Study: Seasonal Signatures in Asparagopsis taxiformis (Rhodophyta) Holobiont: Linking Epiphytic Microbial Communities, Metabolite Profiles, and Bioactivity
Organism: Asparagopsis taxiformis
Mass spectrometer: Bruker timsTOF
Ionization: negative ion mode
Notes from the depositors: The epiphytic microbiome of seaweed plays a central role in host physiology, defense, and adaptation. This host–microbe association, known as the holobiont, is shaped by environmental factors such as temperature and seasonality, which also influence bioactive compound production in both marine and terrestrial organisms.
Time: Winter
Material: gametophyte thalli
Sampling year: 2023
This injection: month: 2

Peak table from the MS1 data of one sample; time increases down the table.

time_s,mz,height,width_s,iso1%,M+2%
387,458.7383,1.7e3,20,-,-
388,550.6634,6.7e3,9,-,-
388,548.6650,5.2e3,9,-,-
388,552.6628,4.4e3,7,-,-
388,638.5979,4.0e3,49,-,-
388,354.9014,2.8e3,14,-,-
388,460.7353,2.4e3,15,-,-
388,718.4821,2.3e3,5,-,-
388,770.4256,1.5e3,9,-,-
388,328.8801,1.4e3,16,-,-
388,309.8238,1.3e3,35,-,-
388,620.6063,1.2e3,8,-,-
389,420.6597,6.6e3,39,-,-
389,642.5099,6.2e3,7,-,-
389,634.5179,6.0e3,7,-,-
389,284.9724,5.7e3,12,-,-
389,758.4347,4.7e3,8,-,-
389,761.5092,4.5e3,6,56,67
389,583.6511,3.9e3,7,-,-
389,759.5105,3.7e3,6,-,-
389,475.9575,3.7e3,17,-,-
389,640.5707,3.4e3,6,-,-
389,642.5937,3.2e3,23,-,-
389,376.8863,3.1e3,7,-,-
389,374.8910,2.8e3,15,-,-
389,499.7288,2.7e3,6,-,-
389,606.5918,2.5e3,16,-,-
389,492.6455,2.4e3,10,-,-
389,755.4196,2.4e3,5,-,-
389,477.9555,2.2e3,14,-,-
389,660.6997,2.1e3,10,-,-
389,490.6472,2.0e3,6,-,-
389,546.6659,1.9e3,17,-,-
389,273.2075,1.8e3,20,-,-
389,658.7019,1.7e3,11,-,-
389,580.7300,1.6e3,7,-,-
389,566.5937,1.4e3,9,-,-
389,286.9708,1.4e3,9,-,-
389,172.9106,1.4e3,21,-,-
391,418.6616,6.7e3,40,-,-
391,455.9491,5.3e3,15,-,-
391,840.3568,4.8e3,7,-,-
391,848.3494,4.6e3,7,-,-
391,710.4178,4.5e3,6,-,-
391,644.5902,2.8e3,14,-,-
391,654.6475,2.6e3,13,-,-
391,700.6528,2.6e3,11,-,-
391,422.6576,2.6e3,36,-,-
391,708.6442,2.3e3,10,-,-
391,646.5864,2.0e3,7,-,-
391,526.6813,1.8e3,13,-,-
391,396.9118,1.4e3,16,-,-
392,700.4290,5.2e3,7,-,-
392,658.6428,4.9e3,9,-,-
392,656.6440,4.5e3,7,-,-
392,282.9747,3.7e3,14,-,-
392,620.7552,3.0e3,8,-,-
392,466.6770,2.9e3,34,-,-
392,736.5676,2.5e3,10,-,-
392,582.6044,2.4e3,14,-,-
392,740.5657,2.3e3,17,-,-
392,372.7543,2.0e3,47,-,-
392,473.9599,1.8e3,14,-,-
392,592.7130,1.4e3,15,-,-
394,678.5094,4.6e3,11,-,-
394,622.7535,3.1e3,7,-,-
394,738.5663,2.9e3,13,-,-
394,676.5129,2.6e3,16,-,-
394,820.4520,2.0e3,7,-,-
394,354.7202,1.8e3,27,-,-
395,470.7549,3.0e3,27,-,-
395,636.5976,3.0e3,17,-,-
395,598.6537,1.6e3,7,-,-
395,204.0668,1.6e3,5,-,-
395,255.2329,1.2e3,8,-,-
396,140.9379,6.6e3,8,-,-
396,138.9402,6.1e3,8,-,-
396,124.9245,6.1e3,8,-,-
396,126.9221,5.2e3,8,-,-
396,876.4972,5.0e3,10,-,-
396,878.4955,4.7e3,10,-,-
396,874.4993,3.2e3,10,-,-
396,880.4932,2.8e3,8,-,-
396,372.8949,2.1e3,15,-,-
396,473.0742,2.1e3,11,-,-
396,630.6641,1.7e3,7,-,-
398,230.8312,5.0e3,19,-,-
398,552.6794,2.6e3,16,-,-
398,562.5188,1.2e3,8,-,-
399,226.8351,6.0e3,19,-,-
399,478.5962,5.2e3,15,-,-
399,425.1586,5.0e3,7,-,-
399,484.5902,5.0e3,16,-,-
399,396.6720,4.9e3,18,-,-
399,276.8195,4.8e3,23,-,-
399,145.0508,4.2e3,7,-,-
399,452.6986,3.3e3,6,-,-
399,431.1711,3.3e3,7,-,-
399,472.7528,3.1e3,30,-,-
399,656.6603,2.9e3,7,-,-
399,294.8440,2.5e3,6,-,-
399,768.5193,2.5e3,18,-,-
399,364.7492,2.4e3,82,-,-
399,366.7470,2.4e3,68,-,-
399,536.6206,2.3e3,6,-,-
399,514.7196,2.2e3,5,-,-
399,467.0896,2.1e3,6,-,-
399,121.0292,2.1e3,7,-,-
399,766.5216,2.0e3,18,-,-
399,550.6809,1.9e3,11,-,-
399,824.3959,1.7e3,5,-,-
399,468.7570,1.4e3,12,-,-
399,718.5243,1.3e3,19,-,-
399,292.8457,1.2e3,8,-,-
401,265.1482,6.5e3,7,-,-
401,304.8049,5.8e3,8,-,-
401,404.6639,4.1e3,18,-,-
401,306.8026,3.8e3,9,-,-
401,404.8172,3.6e3,7,-,-
401,512.7202,3.1e3,7,-,-
401,297.1530,2.4e3,8,-,-
401,302.8070,2.4e3,13,-,-
401,710.5169,2.1e3,14,-,-
401,556.8105,2.0e3,5,-,-
401,510.7237,2.0e3,5,-,-
401,770.5154,1.9e3,9,-,-
401,554.8122,1.7e3,7,-,-
401,732.5404,1.5e3,7,-,-
402,680.5201,6.0e3,9,-,-
402,762.4433,5.5e3,11,-,-
402,688.5135,5.3e3,8,-,-
402,414.9045,5.2e3,7,-,-
402,768.4410,5.2e3,12,-,-
402,814.4633,5.1e3,8,-,-
402,812.4666,4.9e3,9,-,-
402,416.9020,3.6e3,9,-,-
402,816.4620,3.5e3,9,-,-
402,416.7623,3.4e3,12,-,-
402,658.6582,3.0e3,8,-,-
402,810.4678,2.7e3,8,-,-
402,718.4962,2.5e3,11,-,-
402,770.4387,2.1e3,9,-,-
402,616.5929,2.0e3,13,-,-
402,398.9544,1.4e3,5,-,-
402,708.5163,1.4e3,11,-,-
402,734.5400,1.4e3,8,-,-
402,318.7413,1.3e3,13,-,-
403,348.7545,5.8e3,9,-,-
403,350.7526,5.1e3,8,-,-
403,228.9321,4.9e3,148,-,-
403,618.5897,3.8e3,7,-,-
403,620.5888,3.5e3,7,-,-
403,412.9059,2.9e3,7,-,-
403,328.8322,2.4e3,5,-,-
403,346.7564,2.2e3,11,-,-
403,352.7503,2.2e3,9,-,-
403,606.7301,1.6e3,13,-,-
403,872.3311,1.5e3,5,-,-
403,608.7286,1.5e3,18,-,-
403,217.8369,1.2e3,16,-,-
404,526.8065,1.5e3,21,-,-
404,610.7265,1.3e3,9,-,-
404,790.4256,1.2e3,5,-,-
406,291.2004,5.1e3,12,-,-
406,480.7892,4.4e3,11,-,-
406,495.3002,4.3e3,11,-,-
406,576.7356,2.7e3,23,-,-
406,788.4279,1.9e3,9,-,-
406,786.4295,1.8e3,6,-,-
406,162.9602,1.6e3,62,-,-
406,400.8680,1.6e3,49,-,-
406,219.1060,1.4e3,5,-,-
406,514.6832,1.3e3,11,-,-
406,784.4325,1.1e3,5,-,-
407,456.8119,7.2e3,10,-,-
407,482.7875,5.6e3,13,-,-
407,274.8216,5.0e3,23,-,-
407,334.8964,3.4e3,66,-,-
407,484.7869,2.9e3,16,-,-
407,258.9806,2.7e3,6,-,-
407,460.8084,2.6e3,23,-,-
407,256.9823,2.6e3,6,-,-
407,528.5807,2.5e3,16,-,-
407,376.8853,2.4e3,15,-,-
407,620.6604,2.0e3,7,-,-
407,376.9065,2.0e3,20,-,-
407,386.7691,1.9e3,42,-,-
407,356.9172,1.8e3,13,-,-
407,642.6393,1.7e3,8,-,-
407,526.5829,1.6e3,12,-,-
408,284.9595,7.4e3,8,-,-
408,464.8205,5.1e3,8,-,-
408,336.8914,2.5e3,8,-,-
408,586.7576,2.5e3,6,-,-
408,584.7596,1.8e3,8,-,-
408,388.7680,1.7e3,58,-,-
408,530.5788,1.5e3,16,-,-
408,136.8918,1.3e3,13,-,-
410,444.8119,7.3e3,11,-,-
410,282.9613,6.9e3,8,-,-
